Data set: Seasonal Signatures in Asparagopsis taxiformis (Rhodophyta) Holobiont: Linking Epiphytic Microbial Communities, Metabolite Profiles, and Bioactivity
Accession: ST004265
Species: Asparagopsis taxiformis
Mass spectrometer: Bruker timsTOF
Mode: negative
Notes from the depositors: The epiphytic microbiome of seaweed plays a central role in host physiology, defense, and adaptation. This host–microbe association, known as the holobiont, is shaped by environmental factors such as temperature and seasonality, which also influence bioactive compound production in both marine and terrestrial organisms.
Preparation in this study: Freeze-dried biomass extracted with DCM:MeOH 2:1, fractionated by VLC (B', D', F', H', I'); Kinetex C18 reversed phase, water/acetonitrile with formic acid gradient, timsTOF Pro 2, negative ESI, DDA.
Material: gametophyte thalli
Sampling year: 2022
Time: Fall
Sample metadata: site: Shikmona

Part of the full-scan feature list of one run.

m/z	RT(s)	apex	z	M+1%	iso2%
925.8437	595	5.0e3	-	-	-
345.0165	595	4.6e3	-	-	-
623.1229	596	2.7e4	-	-	-
625.1203	596	2.2e4	-	-	-
563.1015	596	2.1e4	-	-	-
565.0991	596	1.6e4	-	-	-
621.1257	596	1.5e4	-	-	-
609.1070	596	1.4e4	-	-	-
611.1043	596	1.1e4	-	-	-
405.0374	596	1.1e4	-	-	-
561.1049	596	1.1e4	-	-	-
627.1177	596	8.7e3	-	-	-
674.9570	596	8.6e3	-	-	-
607.1099	596	7.8e3	-	-	-
567.0956	596	7.2e3	-	-	-
305.0038	596	5.4e3	-	-	-
611.4172	598	3.6e4	1	33	-
793.5145	598	2.4e4	1	45	-
581.4066	598	2.2e4	1	37	-
332.2976	598	9.9e3	1	23	-
196.8430	600	2.1e4	-	-	-
198.8401	600	1.4e4	-	-	-
476.2765	600	1.4e4	1	31	-
477.3593	600	1.0e4	1	34	-
556.3017	600	1.0e4	1	30	-
676.9548	600	9.0e3	1	21	33
700.3250	602	2.8e5	1	31	6
288.7791	602	2.6e5	-	-	-
686.3094	602	2.6e5	1	30	6
290.7761	602	8.4e4	-	-	-
800.8537	602	5.0e4	1	22	98
516.2888	602	3.2e4	1	28	5
640.3038	602	2.7e4	1	33	7
838.8272	602	2.7e4	1	24	51
836.8302	602	2.0e4	1	27	-
547.0448	602	1.7e4	1	21	88
804.8484	602	1.6e4	1	24	12
496.2829	602	1.3e4	1	32	-
391.0217	602	7.5e3	-	-	-
930.7641	602	7.3e3	-	-	-
